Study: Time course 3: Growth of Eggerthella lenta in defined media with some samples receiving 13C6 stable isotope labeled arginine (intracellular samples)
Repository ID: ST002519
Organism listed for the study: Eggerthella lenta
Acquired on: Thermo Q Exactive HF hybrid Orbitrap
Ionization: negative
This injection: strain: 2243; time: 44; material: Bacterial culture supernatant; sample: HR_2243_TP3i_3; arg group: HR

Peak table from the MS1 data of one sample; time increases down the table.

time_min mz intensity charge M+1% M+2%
2.31 231.871 2.6e4 - - -
2.31 138.860 2.0e4 - - -
2.31 271.921 1.9e4 - - -
2.31 62.985 1.5e4 - - -
2.34 297.954 9.7e4 - - -
2.34 285.909 5.4e4 - - -
2.34 208.919 2.6e4 - - -
2.34 340.837 2.4e4 - - -
2.34 212.945 2.0e4 - - -
2.34 112.990 2.0e4 - - -
2.34 171.932 1.8e4 - - -
2.34 210.916 1.7e4 - - -
2.34 340.855 1.6e4 - - -
2.35 162.839 2.3e5 - - -
2.35 169.018 1.8e5 - - -
2.35 180.900 9.5e4 - - -
2.35 225.897 7.7e4 - - -
2.35 349.868 6.5e4 1 18 28
2.35 260.946 3.3e4 - - -
2.35 172.868 3.1e4 - - -
2.35 227.895 2.6e4 - - -
2.35 231.866 2.4e4 - - -
2.35 119.908 2.4e4 - - -
2.35 84.951 2.1e4 - - -
2.35 251.948 2.1e4 - - -
2.35 110.691 2.0e4 - - -
2.35 128.878 1.9e4 - - -
2.35 269.845 1.9e4 - - -
2.35 326.830 1.7e4 - - -
2.35 92.920 1.5e4 - - -
2.36 118.051 2.0e5 - - -
2.36 130.051 1.3e5 1 13 -
2.36 112.017 1.1e5 - - -
2.36 136.863 1.1e5 - - -
2.36 164.836 7.9e4 - - -
2.36 61.979 6.9e4 - - -
2.36 98.949 6.8e4 - - -
2.36 256.950 6.8e4 - - -
2.36 258.951 6.7e4 - - -
2.36 129.936 5.9e4 - - -
2.36 82.954 5.1e4 - - -
2.36 112.963 3.3e4 - - -
2.36 182.897 3.1e4 - - -
2.36 213.880 2.7e4 - - -
2.36 126.881 2.6e4 - - -
2.36 212.017 2.5e4 - - -
2.36 183.033 2.3e4 - - -
2.36 203.093 2.3e4 - - -
2.36 179.008 2.1e4 - - -
2.36 215.005 1.7e4 - - -
2.36 91.030 1.7e4 - - -
2.36 176.039 1.6e4 - - -
2.37 91.007 3.9e4 - - -
2.37 61.998 2.7e4 - - -
2.37 146.997 2.6e4 - - -
2.37 91.021 2.0e4 - - -
2.37 147.927 1.9e4 - - -
2.38 259.816 1.1e5 - - -
2.38 111.000 8.5e4 1 13 -
2.38 136.910 4.3e4 - - -
2.38 256.822 2.7e4 - - -
2.38 298.943 2.2e4 - - -
2.38 114.990 1.5e4 - - -
2.40 170.871 4.3e4 - - -
2.40 188.075 3.4e4 - - -
2.40 231.995 2.4e4 - - -
2.40 100.946 2.1e4 - - -
2.40 196.922 1.9e4 - - -
2.40 261.813 1.8e4 - - -
2.40 138.907 1.8e4 - - -
2.41 274.986 2.7e4 - - -
2.41 179.841 1.6e4 - - -
2.42 299.866 3.7e4 - - -
2.44 206.082 3.7e4 - - -
2.44 212.130 2.4e4 - - -
2.44 112.981 1.5e4 - - -
2.45 68.996 2.2e5 - - -
2.45 202.091 3.6e4 - - -
2.45 128.018 3.6e4 - - -
2.45 187.061 1.7e4 - - -
2.45 281.950 1.7e4 - - -
2.45 190.918 1.5e4 - - -
2.48 315.834 7.5e4 - - -
2.48 90.987 5.2e4 - - -
2.48 339.839 4.1e4 - - -
2.48 297.869 3.7e4 - - -
2.48 126.936 3.3e4 - - -
2.48 91.008 2.3e4 - - -
2.48 128.933 2.2e4 - - -
2.48 177.903 2.2e4 - - -
2.48 113.009 2.0e4 - - -
2.48 357.881 1.8e4 - - -
2.48 146.907 1.8e4 - - -
2.48 212.135 1.5e4 - - -
2.49 185.866 6.7e4 - - -
2.49 317.831 6.5e4 - - -
2.49 277.877 2.0e4 - - -
2.49 223.909 1.8e4 - - -
2.49 319.827 1.8e4 - - -
2.49 321.904 1.7e4 - - -
2.49 246.928 1.5e4 - - -
2.51 108.936 1.8e4 - - -
2.51 183.898 1.7e4 - - -
2.52 149.028 1.0e5 - - -
2.52 141.868 9.8e4 - - -
2.52 103.040 4.0e4 - - -
2.52 327.859 1.8e4 - - -
2.52 192.932 1.7e4 - - -
2.52 194.856 1.5e4 - - -
2.53 150.031 2.5e4 - - -
2.53 388.842 2.0e4 - - -
2.53 146.941 1.7e4 - - -
2.53 354.032 1.7e4 - - -
2.53 196.853 1.5e4 - - -
2.54 386.842 3.8e4 - - -
2.56 253.093 5.5e4 - - -
2.56 321.211 1.8e4 - - -
2.57 135.011 1.3e5 - - -
2.57 134.014 2.2e4 - - -
2.58 287.089 9.1e4 - - -
2.58 304.079 7.2e4 - - -
2.58 305.082 7.1e4 1 32 -
2.58 140.986 4.7e4 - - -
2.58 241.083 4.1e4 - - -
2.58 242.086 3.8e4 - - -
2.58 289.095 3.6e4 1 33 -
2.58 277.060 1.9e4 - - -
2.58 278.063 1.6e4 - - -
2.58 132.014 1.6e4 - - -
2.59 288.092 8.3e4 - - -
2.61 89.005 1.6e5 - - -
2.61 133.012 7.0e4 - - -
2.61 112.988 3.9e4 - - -
2.61 112.990 1.9e4 - - -
2.62 240.911 4.5e4 - - -
2.62 202.998 3.0e4 - - -
2.63 134.014 5.5e4 - - -
2.63 209.834 2.1e4 - - -
2.64 245.093 2.7e4 - - -
2.64 147.066 1.9e4 - - -
2.64 100.953 1.6e4 - - -
2.64 151.020 1.5e4 - - -
2.67 131.035 2.0e5 1 6 -
2.67 190.979 1.6e4 - - -
2.67 232.000 1.5e4 - - -
2.68 98.907 2.1e4 - - -
2.70 155.002 1.8e5 - - -
2.70 115.015 6.5e4 - - -
2.70 239.021 1.7e4 - - -
2.70 247.963 1.7e4 - - -
2.71 191.073 1.9e5 - - -
2.71 145.031 9.0e4 - - -
2.71 190.077 3.9e4 - - -
2.71 173.963 3.4e4 - - -
2.71 215.905 3.2e4 - - -
2.71 84.009 3.2e4 - - -
2.71 144.035 2.0e4 - - -
2.71 217.902 1.9e4 - - -
2.71 146.971 1.7e4 - - -
2.71 357.853 1.5e4 - - -
2.72 113.008 4.0e4 - - -
2.72 189.038 3.9e4 - - -
2.72 160.047 2.2e4 - - -
2.72 112.981 2.0e4 - - -
2.72 232.049 1.9e4 - - -
2.72 163.040 1.8e4 - - -
2.72 235.963 1.7e4 - - -
2.72 188.042 1.6e4 - - -
2.72 207.046 1.6e4 - - -
2.73 161.043 3.5e4 - - -
2.73 233.046 3.1e4 - - -
2.73 205.050 2.9e4 - - -
2.73 204.054 2.4e4 - - -
2.74 104.021 2.0e5 - - -
2.76 111.020 2.0e5 - - -
2.76 143.933 2.4e4 - - -
2.76 168.013 2.1e4 - - -
2.77 150.026 3.2e4 - - -
2.77 238.913 2.7e4 - - -
2.78 132.016 1.6e5 - - -
2.78 61.010 7.8e4 - - -
2.78 151.023 7.0e4 - - -
2.78 140.986 4.6e4 - - -
2.78 138.988 4.3e4 - - -
2.78 103.025 3.4e4 - - -
2.78 106.017 2.4e4 - - -
2.78 195.012 1.9e4 - - -
2.79 196.008 5.4e4 - - -
2.79 219.010 2.4e4 - - -
2.79 112.981 1.8e4 - - -
2.79 152.001 1.7e4 - - -
2.81 134.014 1.1e5 - - -
2.81 159.009 8.4e4 - - -
2.81 248.025 7.4e4 - - -
2.81 179.015 6.6e4 - - -
2.81 177.019 5.0e4 - - -
2.81 174.060 4.6e4 - - -
2.81 247.005 4.2e4 - - -
2.81 176.023 3.9e4 - - -
2.81 218.013 3.5e4 - - -
2.81 117.000 3.4e4 - - -
2.81 131.014 3.2e4 - - -
2.81 157.016 2.9e4 - - -
2.81 161.007 2.6e4 - - -
2.81 130.017 2.4e4 - - -
2.81 202.019 2.1e4 - - -
2.81 195.027 1.9e4 - - -
2.81 60.014 1.9e4 - - -
2.81 223.022 1.9e4 - - -
2.81 161.936 1.6e4 - - -
2.81 309.858 1.6e4 - - -
2.81 260.916 1.5e4 - - -
2.82 203.021 1.2e5 - - -
2.82 249.021 8.0e4 - - -
2.82 159.939 3.5e4 - - -
2.82 221.026 3.4e4 - - -
2.82 133.992 2.1e4 - - -
2.82 203.016 2.1e4 - - -
2.82 164.984 2.0e4 - - -
2.82 246.009 2.0e4 - - -
2.82 219.033 1.8e4 - - -
2.83 112.989 2.7e4 - - -
2.83 131.019 2.3e4 - - -
2.84 158.012 6.5e4 - - -
2.84 178.018 5.8e4 - - -
2.84 247.029 2.6e4 - - -
2.84 175.021 2.2e4 - - -
2.84 194.031 2.0e4 - - -
2.84 150.023 1.8e4 - - -
2.84 273.882 1.8e4 - - -
2.84 229.882 1.6e4 - - -
2.86 151.020 2.0e4 - - -
2.86 207.010 1.7e4 - - -
2.87 160.936 1.1e5 - - -
2.87 107.013 3.9e4 - - -
2.88 220.030 3.1e4 - - -
2.88 174.024 2.4e4 - - -
2.92 88.009 9.0e4 - - -
2.93 202.998 3.4e4 - - -
2.96 299.829 2.4e4 - - -
2.96 178.051 2.3e4 - - -
2.97 214.081 1.6e4 - - -
2.98 68.996 2.1e5 - - -
2.98 263.853 4.3e4 - - -
2.98 124.982 1.5e4 - - -
3.00 112.988 3.4e4 - - -
3.02 113.008 3.4e4 - - -
3.03 115.040 7.1e4 1 11 -
3.05 161.046 1.6e4 - - -
3.06 190.054 2.1e5 - - -
3.06 91.019 2.8e4 - - -
3.08 116.072 1.2e5 - - -
3.08 301.826 2.0e4 - - -
3.08 117.000 1.8e4 - - -
3.10 201.983 2.0e4 - - -
3.11 132.868 2.1e5 - - -
3.11 148.062 2.5e4 - - -
3.11 191.929 2.1e4 - - -
3.11 190.978 1.9e4 - - -
3.11 146.971 1.6e4 - - -
3.12 112.981 1.6e4 - - -
3.12 136.895 1.5e4 - - -
3.15 91.000 1.5e4 - - -
3.19 191.056 2.6e4 - - -
3.20 90.988 5.1e4 - - -
3.20 190.881 1.8e4 - - -
3.23 68.996 1.8e5 - - -
3.25 61.979 3.9e4 - - -
3.25 112.964 3.1e4 - - -
3.25 212.020 2.3e4 - - -
3.29 140.986 5.3e4 - - -
3.30 218.104 4.0e4 - - -
3.30 219.107 1.8e4 - - -
3.31 68.996 2.1e5 - - -
3.32 112.964 3.0e4 - - -
3.36 173.040 1.5e4 - - -
3.37 171.043 4.5e4 - - -
3.37 212.132 2.4e4 - - -
3.37 186.864 1.7e4 - - -
3.37 102.957 1.6e4 - - -
3.37 231.997 1.5e4 - - -
3.39 335.891 3.8e4 - - -
3.39 325.862 3.5e4 - - -
3.39 165.895 2.3e4 - - -
3.39 357.222 2.1e4 - - -
3.39 212.016 1.8e4 - - -
3.40 111.020 1.4e5 - - -
3.40 133.012 4.0e4 - - -
3.40 168.067 2.2e4 - - -
3.40 132.924 1.6e4 - - -
3.41 133.051 4.4e4 - - -
3.41 229.874 2.1e4 - - -
3.42 93.046 6.4e4 - - -
3.48 140.986 5.8e4 - - -
3.48 153.869 2.0e4 - - -
3.48 112.990 1.7e4 - - -
3.48 162.940 1.5e4 - - -
3.48 223.909 1.5e4 - - -
3.53 190.879 1.5e4 - - -
3.54 136.892 1.7e4 - - -
3.55 188.862 3.5e4 - - -
3.55 231.995 1.6e4 - - -
3.58 258.916 4.7e4 - - -
3.58 112.965 2.4e4 - - -
3.59 86.000 1.1e5 - - -
3.59 129.976 3.6e4 - - -
3.59 113.007 3.4e4 - - -
3.59 194.906 2.1e4 - - -
3.59 190.976 1.9e4 - - -
3.59 146.972 1.7e4 - - -
3.59 118.927 1.6e4 - - -
3.59 112.981 1.5e4 - - -
3.59 352.881 1.5e4 - - -
3.59 231.871 1.5e4 - - -
3.60 91.019 5.2e4 - - -
3.60 212.131 2.4e4 - - -
3.62 140.986 5.4e4 - - -
3.62 112.988 4.3e4 - - -
3.63 177.903 2.4e4 - - -
3.64 119.947 3.2e4 - - -
3.64 196.853 1.9e4 - - -
3.64 190.881 1.7e4 - - -
3.65 61.980 3.3e4 - - -
3.65 183.898 1.6e4 - - -
3.68 91.019 4.7e4 - - -
3.68 181.051 1.7e4 - - -
3.69 128.010 3.6e4 - - -
3.72 132.868 2.2e5 - - -
3.72 98.949 5.5e4 - - -
3.72 117.014 2.5e4 - - -
3.72 229.039 1.8e4 - - -
3.72 112.981 1.8e4 - - -
3.73 117.023 5.7e4 - - -
3.73 299.866 3.8e4 - - -
3.73 112.988 3.1e4 - - -
3.73 194.856 1.9e4 - - -
3.73 171.832 1.6e4 - - -
3.74 195.811 1.1e5 - - -
3.74 199.805 6.2e4 - - -
3.74 117.042 6.0e4 - - -
3.74 169.834 2.8e4 - - -
3.74 237.931 1.7e4 - - -
3.74 296.930 1.6e4 - - -
3.74 364.875 1.6e4 - - -
3.74 99.045 1.5e4 - - -
3.75 216.944 1.5e5 - - -
3.75 206.915 9.5e4 - - -
3.75 241.885 8.2e4 - - -
3.75 277.861 7.1e4 - - -
3.75 233.936 6.2e4 - - -
3.75 282.841 6.1e4 - - -
3.75 257.948 5.0e4 - - -
3.75 161.026 4.1e4 - - -
3.75 117.015 3.5e4 - - -
3.75 199.942 3.3e4 - - -
3.75 298.931 3.2e4 - - -
3.75 208.912 3.1e4 - - -
3.75 281.855 2.8e4 - - -
3.75 261.942 2.4e4 - - -
3.75 288.966 2.3e4 - - -
3.75 284.932 2.2e4 - - -
3.75 218.945 2.1e4 - - -
3.75 269.911 2.0e4 - - -
3.75 301.896 1.8e4 - - -
3.75 245.948 1.8e4 - - -
3.75 237.916 1.7e4 - - -
3.75 379.865 1.5e4 - - -
3.77 201.997 7.4e4 - - -
3.77 243.881 4.0e4 - - -
3.77 257.028 2.2e4 - - -
3.77 212.018 2.2e4 - - -
3.77 311.924 1.8e4 - - -
3.77 201.802 1.7e4 - - -
3.77 172.954 1.6e4 - - -
3.78 73.030 1.5e5 - - -
3.78 99.009 1.0e5 - - -
3.78 279.858 5.9e4 - - -
3.78 235.919 4.1e4 - - -
3.78 224.827 3.8e4 - - -
3.78 213.880 2.4e4 - - -
3.78 174.978 2.2e4 - - -
3.79 143.035 5.5e4 - - -
3.79 185.007 3.1e4 - - -
3.79 174.097 1.6e4 - - -
3.80 176.039 3.0e4 - - -
3.84 89.039 1.9e4 - - -
3.89 116.921 9.1e4 - - -
3.89 174.002 2.6e4 - - -
3.89 190.950 1.7e4 - - -
3.89 91.008 1.6e4 - - -
3.90 66.010 2.3e4 - - -
3.92 91.020 4.4e4 - - -
3.93 167.837 2.4e4 - - -
3.93 249.922 2.1e4 - - -
3.93 191.001 2.1e4 - - -
3.93 357.881 1.8e4 - - -
3.93 321.904 1.7e4 - - -
3.93 231.999 1.5e4 - - -
3.94 171.947 2.2e5 - - -
3.94 68.996 2.0e5 - - -
